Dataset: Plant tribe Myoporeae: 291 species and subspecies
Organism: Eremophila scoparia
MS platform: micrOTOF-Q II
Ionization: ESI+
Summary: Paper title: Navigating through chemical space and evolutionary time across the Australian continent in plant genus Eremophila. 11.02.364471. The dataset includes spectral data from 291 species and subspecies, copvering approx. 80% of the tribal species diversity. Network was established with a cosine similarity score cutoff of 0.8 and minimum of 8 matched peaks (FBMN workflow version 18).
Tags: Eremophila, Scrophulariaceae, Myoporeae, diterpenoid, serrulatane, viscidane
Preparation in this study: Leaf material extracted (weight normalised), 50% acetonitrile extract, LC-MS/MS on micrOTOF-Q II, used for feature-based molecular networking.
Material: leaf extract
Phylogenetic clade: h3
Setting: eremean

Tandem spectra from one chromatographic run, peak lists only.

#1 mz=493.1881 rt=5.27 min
149.0973 999; 311.1487 275; 165.0540 200;
313.1478 153; 293.1342 144; 93.0712 143;
331.1509 121; 147.0802 112; 183.0624 110;
79.0553 101; 111.0638 96; 167.1091 96;
127.0399 95; 145.0450 94; 150.1039 91;
267.1372 80; 475.1796 76; 433.1866 72;
97.0261 71; 121.1054 69; 373.1374 67;
109.0245 66; 111.0409 66; 123.0453 65;
131.0858 64; 166.0668 62; 457.1981 62;
137.0453 60

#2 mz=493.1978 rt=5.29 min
149.0938 999; 311.1485 249; 165.0493 171;
183.0637 144; 293.1426 131; 183.0857 130;
93.0703 113; 167.1091 112; 147.0816 100;
285.1479 84; 123.0441 82; 107.0486 81;
331.1594 76; 79.0497 74; 150.0946 71;
267.1269 69; 139.0541 67; 184.0650 64;
313.1391 64; 312.1494 63; 223.0954 61;
121.1025 58; 127.0396 58; 371.1910 51;
81.0308 47; 147.0479 47

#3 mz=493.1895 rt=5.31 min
149.0951 999; 311.1485 381; 147.0812 212;
293.1400 210; 150.0984 135; 121.1043 133;
167.1068 133; 165.0581 131; 183.0722 125;
137.0565 122; 223.1039 115; 93.0749 114;
123.0443 103; 81.0344 102; 475.1997 87;
168.1046 81; 105.0882 77; 285.1495 72;
148.0862 68; 415.1727 68; 331.1569 65;
433.1689 61; 109.0616 58; 147.0469 55;
221.1938 55; 457.1847 53; 179.1013 52;
453.1533 52

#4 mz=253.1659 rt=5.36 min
123.0797 999; 175.1478 559; 105.0687 450;
159.1178 402; 133.1021 373; 119.0854 335;
193.1562 275; 93.0702 266; 147.1188 266;
157.1017 259; 149.1303 251; 81.0705 237;
95.0843 219; 131.0845 212; 217.1586 210;
145.0993 208; 235.1722 197; 173.0934 196;
175.1120 196; 121.1002 190; 173.1267 187;
189.1658 177; 135.0830 175; 107.0877 163;
161.0953 163; 199.1471 162; 109.0994 151;
109.0647 143

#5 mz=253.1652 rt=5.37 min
123.0813 999; 175.1471 649; 93.0706 496;
173.0930 396; 175.1114 366; 157.1003 354;
133.1017 326; 119.0880 285; 95.0856 280;
131.0852 279; 161.0944 278; 107.0856 275;
145.1007 252; 147.1173 250; 81.0700 249;
217.1561 247; 235.1675 245; 105.0704 235;
149.0963 234; 159.1159 234; 189.1620 180;
135.0813 176; 193.1590 172; 69.0697 167;
173.1265 165; 91.0528 148; 174.0949 144;
149.1313 140

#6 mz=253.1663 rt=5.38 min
123.0803 999; 175.1463 662; 173.0947 440;
131.0847 406; 175.1115 400; 235.1670 386;
133.1002 356; 93.0693 350; 119.0852 346;
95.0849 344; 157.0997 340; 161.0935 324;
107.0842 301; 81.0699 289; 135.0797 278;
159.1157 266; 105.0713 252; 149.0963 245;
121.1013 224; 193.1595 214; 147.1187 213;
145.1005 210; 217.1615 196; 174.0984 196;
158.0734 171; 91.0516 169; 97.0671 159;
69.0703 158

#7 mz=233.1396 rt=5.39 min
135.0813 999; 173.0957 676; 159.0778 515;
145.1024 455; 158.0723 407; 161.0937 344;
160.0922 279; 119.0851 270; 105.0714 260;
172.0870 259; 91.0535 238; 145.0715 206;
131.0875 205; 109.0627 193; 155.0859 190;
149.0934 186; 177.0883 177; 136.0859 168;
107.0843 160; 133.0987 160; 123.0785 154;
69.0697 152; 187.1063 132; 200.1174 131;
121.0995 130; 175.1105 125; 175.1436 120;
189.1335 111

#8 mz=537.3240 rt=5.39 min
251.1640 999; 215.1429 666; 233.1526 519;
253.1794 449; 173.0963 346; 175.1116 305;
177.0550 177; 235.1726 171; 161.0970 164;
177.0883 159; 252.1689 128; 269.1767 120;
193.1257 97; 216.1455 81; 217.1558 76;
234.1579 72; 176.1154 48; 174.0950 47;
135.0768 37; 187.1085 36; 149.0964 34;
162.0979 30; 165.0897 28; 178.0559 26;
254.1795 24; 339.1011 21; 321.1021 21;
270.1749 20

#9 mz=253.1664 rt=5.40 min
123.0797 999; 175.1465 704; 173.0950 645;
175.1106 435; 105.0700 387; 119.0856 387;
107.0850 377; 95.0852 372; 131.0858 345;
133.1013 321; 149.0943 309; 145.1008 308;
193.1586 302; 135.0805 287; 235.1671 287;
157.1004 264; 158.0710 264; 160.0842 255;
159.1159 255; 93.0700 250; 161.0955 249;
159.0784 230; 81.0686 227; 217.1603 215;
121.1011 203; 149.1313 194; 69.0692 190;
147.1169 186

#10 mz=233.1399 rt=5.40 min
135.0788 999; 173.0960 587; 159.0799 373;
158.0719 317; 145.1032 309; 174.1015 276;
119.0873 260; 131.0844 222; 160.0868 183;
149.0949 182; 161.0965 179; 159.1137 176;
155.0826 173; 177.0909 157; 105.0694 155;
91.0558 136; 93.0703 132; 172.0888 132;
145.0648 121; 157.1044 109; 133.0982 107;
69.0708 106; 191.1044 102; 187.1122 97;
117.0691 93; 136.0832 91; 185.0910 84;
171.0823 82

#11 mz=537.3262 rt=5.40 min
251.1639 999; 215.1422 679; 233.1534 533;
253.1799 457; 173.0949 359; 175.1113 319;
161.0955 193; 252.1680 165; 235.1697 145;
269.1743 138; 177.0555 118; 177.0861 112;
234.1564 97; 216.1434 96; 193.1213 63;
174.1005 47; 176.1157 44; 187.1117 39;
149.0973 38; 254.1804 37; 217.1569 34;
193.1519 33; 205.1592 25; 270.1761 22;
339.0959 22; 162.1015 21; 159.0816 19;
189.1282 19

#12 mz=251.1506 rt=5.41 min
173.0958 999; 123.0801 619; 145.0990 552;
175.1108 494; 161.0962 446; 159.0793 436;
175.1457 432; 135.0797 404; 149.0959 400;
158.0737 377; 160.0876 296; 119.0847 290;
105.0702 278; 177.0904 278; 131.0844 273;
147.1169 258; 159.1159 256; 95.0859 253;
133.1008 240; 121.1010 237; 93.0688 234;
157.1000 233; 107.0843 227; 174.0993 217;
187.1122 188; 81.0698 187; 172.0880 168;
155.0868 157

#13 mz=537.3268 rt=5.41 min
251.1639 999; 215.1431 611; 233.1530 525;
173.0976 399; 253.1788 360; 175.1121 330;
161.0963 174; 252.1676 164; 235.1677 137;
177.0906 124; 269.1771 124; 177.0530 97;
193.1240 86; 216.1489 86; 234.1584 68;
176.1147 61; 174.0981 48; 217.1559 44;
187.1148 35; 159.0808 32; 162.0995 30;
149.0927 30; 270.1764 26; 254.1808 23;
205.1602 21; 339.1170 18; 178.0946 17;
139.0729 16

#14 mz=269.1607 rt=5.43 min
173.0956 999; 149.0952 383; 161.0955 366;
175.1098 346; 215.1441 340; 145.1015 306;
177.0928 301; 135.0820 217; 174.0978 167;
191.1415 163; 159.0797 155; 158.0752 130;
131.0874 129; 155.0862 119; 172.0897 118;
160.0899 103; 69.0694 88; 191.1063 86;
200.1202 86; 119.0835 82; 59.0526 74;
109.0637 70; 147.1168 68; 93.0714 67;
121.0969 67; 187.1148 61; 203.1554 50;
133.1007 50

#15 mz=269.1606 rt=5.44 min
173.0946 999; 175.1103 468; 161.0951 394;
149.0967 342; 177.0878 328; 145.1051 257;
135.0802 249; 159.0806 221; 160.0901 220;
174.0988 192; 215.1442 153; 133.0999 133;
187.1112 124; 147.1153 123; 158.0722 111;
186.1025 109; 105.0666 107; 172.0862 104;
81.0704 99; 69.0687 96; 119.0855 95;
191.1421 91; 107.0889 84; 200.1176 79;
163.1365 73; 187.1538 70; 97.0626 65;
155.0824 65

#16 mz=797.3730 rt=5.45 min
311.1490 999; 167.1065 328; 149.0970 309;
329.1591 298; 312.1487 152; 493.2050 143;
293.1399 113; 183.0667 99; 309.1355 71;
165.0529 63; 330.1629 51; 251.1622 49;
475.1930 44; 127.0338 43; 168.1092 42;
511.2184 42; 457.1935 39; 150.1072 37;
494.2222 29; 291.1234 29; 275.1244 28;
331.1616 28; 493.3204 27; 81.0718 24;
313.1664 24; 239.1561 23; 275.2054 21;
494.2831 21

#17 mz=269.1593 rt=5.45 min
173.0959 999; 175.1109 419; 149.0953 370;
177.0902 311; 135.0806 310; 161.0943 265;
145.1030 254; 159.0763 208; 158.0723 180;
215.1431 172; 155.0829 160; 121.1003 128;
160.0882 125; 119.0871 118; 174.1043 115;
147.1153 112; 69.0689 99; 191.1384 91;
131.0909 90; 161.1297 85; 187.1074 76;
187.1402 73; 133.1053 65; 105.0680 64;
233.1479 64; 157.1017 62; 186.1079 59;
147.0913 58

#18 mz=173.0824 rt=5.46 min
158.0725 999; 129.0688 258; 160.0873 254;
130.0769 165; 105.0689 160; 155.0847 160;
128.0614 160; 159.0744 155; 117.0690 154;
145.0970 151; 157.0642 151; 119.0848 151;
142.0760 144; 115.0604 126; 91.0547 119;
145.0689 115; 131.0842 110; 155.1135 71;
154.0886 58; 156.0999 47; 141.0742 45;
103.0505 44

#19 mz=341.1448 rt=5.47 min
111.0437 999; 139.0399 849; 121.1004 484;
167.1067 267; 149.0958 257; 83.0489 241;
125.0588 194; 177.0532 137; 93.0339 136;
123.1166 124; 157.0466 120; 79.0542 117;
95.0885 104; 140.0436 100; 67.0554 99;
93.0716 96; 121.0303 86; 112.0472 83;
168.1118 83; 145.0260 77; 81.0706 71;
95.0493 68; 139.1094 58; 147.0348 42;
96.0896 40

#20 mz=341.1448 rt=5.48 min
111.0439 999; 139.0398 950; 121.1000 493;
167.1058 410; 149.0964 253; 83.0486 179;
81.0686 139; 125.0580 122; 139.1156 122;
157.0492 107; 93.0328 105; 177.0545 100;
95.0877 99; 67.0542 94; 93.0698 90;
79.0538 89; 168.1109 89; 140.0415 87;
123.1169 69; 95.0502 64; 121.0270 61;
97.0666 53; 150.0984 47; 105.0718 46;
112.0458 44; 217.1143 37; 132.0840 36;
122.1020 35

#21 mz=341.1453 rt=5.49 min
111.0435 999; 139.0385 753; 121.0997 377;
167.1054 371; 149.0960 245; 83.0482 179;
125.0593 172; 67.0533 154; 95.0856 149;
93.0691 123; 157.0489 115; 139.1121 94;
79.0530 92; 81.0704 91; 112.0451 63;
121.0284 63; 95.0496 61; 177.0520 60;
168.1113 60; 93.0353 55; 140.0385 53;
150.0973 49; 107.0845 34; 132.9473 32;
189.1050 32; 87.0452 31; 145.0253 30;
123.1228 30

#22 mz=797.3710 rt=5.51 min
311.1484 999; 149.0956 393; 167.1065 283;
329.1552 243; 312.1510 164; 493.2049 139;
293.1408 122; 183.0665 100; 475.1905 75;
251.1673 62; 309.1280 59; 330.1641 57;
511.2202 56; 494.2208 50; 331.1623 48;
457.1830 45; 150.0981 44; 168.1120 41;
165.0548 41; 275.1270 38; 127.0411 32;
313.1599 29; 294.1313 28; 311.2802 25;
332.1519 21; 476.1860 20; 495.2289 20;
167.0676 19

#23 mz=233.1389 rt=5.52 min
135.0807 999; 173.0949 582; 159.0788 430;
158.0735 346; 160.0906 319; 145.0994 300;
161.0958 246; 149.0966 216; 172.0871 180;
174.1006 169; 177.0903 168; 105.0683 165;
69.0690 141; 200.1201 134; 131.0835 121;
119.0877 115; 155.0881 115; 186.1039 111;
107.0854 109; 136.0840 100; 147.0787 99;
191.1062 92; 187.1121 87; 93.0710 83;
117.0685 81; 145.0657 80; 162.1042 75;
215.1456 75

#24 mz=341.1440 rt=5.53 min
111.0443 999; 139.0396 641; 167.1061 410;
121.1012 401; 149.0937 324; 95.0838 160;
125.0593 148; 81.0680 147; 93.0693 132;
177.0556 125; 83.0522 124; 67.0553 114;
157.0499 96; 140.0403 88; 145.0241 77;
139.1076 75; 65.0381 72; 168.1090 65;
112.0479 59; 121.0283 57; 79.0541 56;
95.0548 56; 150.0992 50; 178.0554 43;
93.0334 41; 113.0439 37; 95.1251 30;
123.1119 30

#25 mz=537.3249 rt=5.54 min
251.1636 999; 215.1426 681; 233.1535 473;
173.0958 375; 175.1111 334; 177.0538 174;
252.1663 164; 161.0960 163; 253.1789 153;
269.1754 128; 177.0889 103; 216.1464 94;
234.1573 75; 235.1682 65; 193.1241 49;
149.0959 46; 174.0993 42; 159.0781 33;
176.1142 31; 205.1573 22; 217.1595 21;
187.1093 21; 270.1775 20; 178.0951 17;
135.0825 15; 162.0998 14; 339.1035 13;
165.0942 13

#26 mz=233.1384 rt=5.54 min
135.0799 999; 173.0951 680; 159.0793 349;
158.0734 347; 145.1017 311; 160.0891 300;
149.0963 233; 172.0868 215; 131.0856 184;
161.0942 178; 155.0855 171; 174.1037 157;
91.0545 156; 177.0907 151; 119.0877 142;
93.0690 137; 145.0653 128; 200.1210 126;
159.1177 121; 189.1281 121; 187.1084 121;
215.1433 112; 147.0782 109; 185.0957 107;
186.1063 104; 191.1017 99; 121.1005 95;
105.0685 86

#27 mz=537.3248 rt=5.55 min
251.1646 999; 215.1427 644; 233.1528 480;
173.0963 384; 175.1114 378; 161.0963 204;
252.1685 158; 177.0550 136; 177.0895 115;
269.1741 112; 253.1770 107; 216.1465 89;
234.1573 85; 193.1236 67; 235.1673 56;
174.1004 49; 176.1141 45; 187.1120 37;
149.0950 35; 270.1780 32; 217.1527 22;
178.0956 20; 159.0782 20; 162.0978 18;
339.1096 17; 135.0795 15; 165.0916 15;
178.0578 12

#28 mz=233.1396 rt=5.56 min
135.0796 999; 173.0953 707; 158.0721 461;
160.0863 346; 159.0799 346; 145.1006 320;
172.0867 257; 161.0935 232; 186.1025 171;
131.0852 168; 177.0930 167; 91.0538 153;
69.0694 151; 149.0958 148; 93.0690 144;
145.0653 140; 105.0719 135; 187.1131 132;
119.0855 127; 200.1173 126; 155.0855 111;
107.0832 106; 136.0854 105; 174.1026 104;
147.0807 96; 191.1395 87; 109.0608 87;
121.0641 85

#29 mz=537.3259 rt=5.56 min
251.1632 999; 215.1426 684; 233.1529 479;
173.0962 389; 175.1116 339; 161.0958 186;
252.1659 171; 177.0895 152; 269.1723 150;
177.0557 112; 216.1462 89; 234.1571 82;
253.1771 66; 193.1215 64; 174.1007 49;
149.0960 39; 176.1174 38; 235.1624 31;
187.1127 27; 135.0795 24; 162.0991 24;
270.1813 23; 159.0803 22; 178.0913 15;
194.1224 14; 339.1121 14; 189.1252 14;
205.1602 14

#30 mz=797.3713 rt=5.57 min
311.1472 999; 149.0947 424; 167.1058 361;
329.1580 271; 312.1515 220; 493.2042 119;
293.1404 96; 251.1644 77; 183.0657 77;
330.1595 69; 331.1542 61; 165.0554 53;
494.2025 47; 475.1971 44; 313.1474 43;
309.1338 42; 275.1258 38; 150.0971 34;
511.2408 31; 457.1854 29; 145.0512 27;
168.1128 27; 147.0790 26; 433.1985 25;
476.1906 21; 127.0390 21; 291.0881 17;
294.1400 17

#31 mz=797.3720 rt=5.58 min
311.1478 999; 167.1052 377; 149.0960 307;
329.1606 286; 312.1528 160; 493.2032 107;
293.1381 103; 183.0632 90; 330.1555 80;
168.1100 57; 313.1478 53; 251.1641 50;
511.2156 49; 331.1552 43; 150.0988 40;
475.1897 40; 457.1809 33; 165.0545 32;
147.0806 32; 309.1327 32; 494.2126 32;
476.2043 31; 294.1397 27; 275.1366 24;
433.1865 18; 252.1629 17; 295.1526 17;
291.0931 16

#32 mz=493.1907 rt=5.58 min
149.0954 999; 311.1473 216; 165.0512 183;
293.1535 117; 285.1450 114; 93.0697 113;
123.0504 109; 167.1083 107; 147.0824 91;
183.0627 87; 475.1952 83; 313.1379 73;
150.0998 67; 331.1620 67; 97.0275 61;
257.1627 48; 109.0287 48; 69.0309 47;
111.0450 47; 251.1614 47; 312.1627 46;
105.0707 46; 85.0253 43; 81.0358 38;
147.0446 38; 223.1146 38; 99.0713 36;
119.0469 36

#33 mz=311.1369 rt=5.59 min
149.0957 999; 93.0688 685; 121.1004 359;
81.0339 207; 167.1060 194; 79.0542 189;
85.0299 187; 109.0280 174; 69.0317 90;
215.1396 85; 150.0994 84; 94.0711 75;
81.0642 71; 91.0550 71; 77.0378 68;
93.0302 65; 147.0766 63; 225.0753 61;
125.0559 58; 107.0493 57; 108.0616 56;
122.1057 56; 139.1058 53; 99.0436 49;
111.0430 48; 67.0519 43

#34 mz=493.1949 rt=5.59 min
149.0967 999; 311.1487 407; 293.1409 269;
93.0719 218; 123.0418 181; 150.1021 178;
147.0803 142; 331.1491 124; 165.0531 117;
167.1101 100; 131.0440 93; 183.0615 92;
281.1440 92; 127.0343 88; 267.1398 81;
207.1022 74; 119.0493 72; 133.0577 70;
285.1460 69; 233.2825 68; 79.0504 67;
475.1953 67; 145.0468 64; 269.1427 64;
81.0705 61; 111.0430 60; 137.0625 59;
148.0878 58

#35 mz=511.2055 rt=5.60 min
149.0958 999; 311.1467 254; 293.1390 193;
167.1070 154; 150.0978 130; 165.0544 120;
121.1008 63; 312.1457 62; 183.0658 55;
123.0433 55; 294.1391 45; 93.0694 44;
313.1446 33; 111.0451 32; 331.1483 28;
145.0548 28; 127.0374 24; 79.0561 22;
91.0501 22; 97.0285 22; 85.0260 20;
137.0586 19; 332.1612 19; 69.0356 18;
285.1440 17; 493.2068 17; 125.0536 16;
107.0486 16

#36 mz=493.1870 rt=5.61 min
149.0952 999; 293.1369 335; 93.0715 256;
311.1517 201; 167.1043 187; 165.0572 167;
294.1346 104; 121.0987 101; 313.1488 99;
331.1528 97; 150.0955 96; 123.0493 95;
183.0614 84; 166.0525 79; 109.0623 71;
137.0669 71; 251.1719 67; 295.1362 66;
161.0964 64; 145.0522 61; 173.0940 59;
127.0444 56; 289.1224 56; 147.0419 51;
457.1880 50; 285.1461 49; 303.1308 49;
79.0542 49

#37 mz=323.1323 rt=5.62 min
163.0387 999; 111.0443 331; 135.0403 145;
145.0231 120; 139.0416 114; 79.0550 106;
149.0990 106; 121.1017 102; 175.0850 89;
125.0590 88; 93.0703 84; 83.0498 77;
161.0782 73; 67.0545 68; 131.0844 68;
93.0430 65; 228.1104 65; 97.0384 63;
162.0881 61; 145.0627 56; 99.0454 55;
164.0487 55; 112.0416 54

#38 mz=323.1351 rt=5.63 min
163.0403 999; 111.0428 121; 167.1130 100;
145.0334 97; 139.0393 92; 121.1007 81;
93.0727 64; 97.0298 48; 95.0844 47;
135.0414 44; 149.0990 43; 81.0323 42;
164.0387 42; 81.0706 41; 95.0541 40;
83.0477 38; 107.0467 38; 79.0536 37;
77.0428 36; 158.1536 35; 245.1165 34;
125.0681 32; 175.1048 32; 177.0610 32

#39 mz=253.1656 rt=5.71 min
123.0799 999; 133.0995 603; 119.0843 536;
105.0705 529; 175.1450 505; 93.0691 496;
147.1174 422; 189.1573 361; 157.1018 351;
81.0685 330; 107.0857 318; 175.1125 305;
149.1342 283; 145.1035 282; 217.1590 268;
131.0826 252; 161.0948 195; 95.0844 191;
91.0550 189; 124.0811 182; 137.0939 174;
109.0651 161; 173.1320 154; 69.0707 150;
85.0654 143; 176.1477 142; 121.1008 135;
99.0818 134

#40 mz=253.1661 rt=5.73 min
123.0816 999; 147.1166 706; 105.0698 674;
175.1470 642; 133.0999 618; 175.1091 563;
107.0838 527; 93.0708 517; 95.0856 489;
119.0853 460; 145.1002 432; 157.1032 420;
161.0943 366; 189.1618 366; 81.0700 347;
109.0992 303; 235.1727 301; 131.0886 293;
137.0939 288; 217.1562 274; 121.0999 261;
149.1312 251; 124.0840 247; 142.0764 233;
193.1532 232; 91.0530 201; 149.1025 191;
109.0656 179

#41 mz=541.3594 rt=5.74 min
253.1799 999; 235.1671 418; 217.1565 200;
254.1835 159; 175.1104 133; 236.1723 87;
123.0848 50; 176.1121 35; 255.1867 34;
199.1530 28; 218.1639 27; 145.1018 25;
189.1587 25; 193.1701 22; 159.1106 19;
157.1013 18; 218.2342 18; 167.1038 16;
177.0801 16; 311.1458 16; 173.1286 16;
177.1579 15; 253.1060 15; 165.1302 14

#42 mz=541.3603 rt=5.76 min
253.1792 999; 235.1688 410; 254.1831 198;
217.1565 177; 175.1138 126; 236.1717 53;
199.1461 25; 218.1651 22; 145.1259 20;
269.1685 19; 177.0530 18; 145.0974 16;
251.1525 16; 189.1669 15; 219.1738 15;
253.0941 13; 193.1585 13

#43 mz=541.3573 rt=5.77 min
253.1794 999; 235.1698 438; 217.1588 241;
254.1843 194; 175.1111 120; 236.1735 62;
218.1640 53; 175.1481 36; 189.1655 32;
255.2012 29; 237.1794 24; 199.1490 20;
193.1509 19; 145.1003 19; 157.0950 17;
176.1146 16; 190.1934 15; 177.0533 14;
204.2468 13; 187.1432 13; 123.0811 12;
205.2490 12; 149.1287 12; 312.1277 12

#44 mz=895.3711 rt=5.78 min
325.0931 999; 253.1813 317; 163.0390 261;
326.0970 184; 471.1447 169; 254.1811 133;
399.2348 81; 147.0615 75; 181.0473 74;
235.1720 74; 459.2559 58; 472.1554 54;
479.1614 52; 309.0922 46; 685.4407 45;
221.0775 42

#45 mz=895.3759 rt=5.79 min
325.0914 999; 253.1788 490; 471.1429 271;
163.0401 227; 326.0923 158; 235.1648 124;
254.1806 113; 399.2460 110; 163.0740 109;
325.1840 104; 435.1300 77; 479.1646 71;
309.1009 70; 147.0657 68; 317.0978 64;
129.0486 57; 327.1010 57; 202.1422 54;
273.2199 49

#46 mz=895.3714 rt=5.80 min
325.0913 999; 253.1807 450; 471.1525 310;
163.0390 261; 326.0976 231; 147.0642 201;
235.1664 175; 399.2266 156; 309.0942 113;
479.1724 91; 485.3013 64; 254.1801 56;
471.2494 52

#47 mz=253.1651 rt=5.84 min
123.0806 999; 105.0685 498; 175.1470 478;
147.1161 440; 119.0855 431; 81.0683 368;
107.0850 367; 133.1019 341; 93.0700 313;
95.0858 304; 175.1117 293; 189.1623 270;
157.1024 236; 131.0872 223; 149.1324 217;
145.1016 204; 193.1557 181; 217.1601 171;
161.0985 169; 121.1015 167; 91.0541 157;
137.0934 153; 109.1010 147; 69.0691 136;
159.1172 135; 85.0636 130; 173.1355 123;
79.0542 108

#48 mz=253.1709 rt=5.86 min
123.0801 999; 175.1473 432; 105.0699 398;
95.0858 376; 133.1007 367; 147.1170 361;
107.0857 350; 157.1002 342; 119.0865 280;
93.0695 270; 189.1617 239; 175.1122 215;
81.0713 210; 131.0855 209; 193.1535 203;
149.1326 194; 161.0976 168; 145.1020 161;
85.0633 155; 97.0654 152; 69.0691 141;
121.1008 140; 91.0556 128; 173.1300 128;
159.1154 120; 235.1724 99; 124.0810 90;
79.0547 89

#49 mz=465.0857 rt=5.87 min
303.0493 999; 253.1796 235; 85.0284 144;
304.0566 138; 235.1701 107; 344.0824 88;
145.0476 84; 197.1227 83; 217.1594 82;
97.0294 72; 175.1083 72; 269.1930 68;
305.0560 68; 287.0547 67; 304.1033 65;
343.0726 63; 367.0802 63; 163.1292 62;
313.0721 54; 123.0785 52

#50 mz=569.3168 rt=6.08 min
251.1637 999; 215.1424 400; 233.1548 334;
173.0975 242; 252.1672 208; 175.1138 137;
161.0964 108; 177.0926 87; 216.1469 81;
267.1572 67; 167.1063 46; 234.1579 44;
121.1007 42; 285.1693 41; 207.1401 37;
165.0910 33; 249.1517 32; 149.0966 31;
174.0988 29; 177.0557 28; 163.1094 27;
135.0774 27; 123.0813 26; 268.1620 24;
253.1740 21; 176.1188 21; 189.1224 21;
217.1502 21

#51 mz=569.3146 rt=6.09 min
251.1644 999; 215.1427 464; 233.1533 361;
173.0967 222; 252.1702 145; 175.1140 121;
161.0975 120; 267.1592 93; 177.0910 88;
216.1476 73; 167.1029 60; 285.1689 52;
234.1586 47; 177.0539 40; 174.1005 39;
163.1091 36; 249.1426 33; 187.1181 23;
165.0930 23; 121.0634 23; 135.0826 21;
209.1178 21; 97.0645 20; 189.1255 19;
69.0687 19; 207.1400 18; 121.0997 18;
162.0993 17
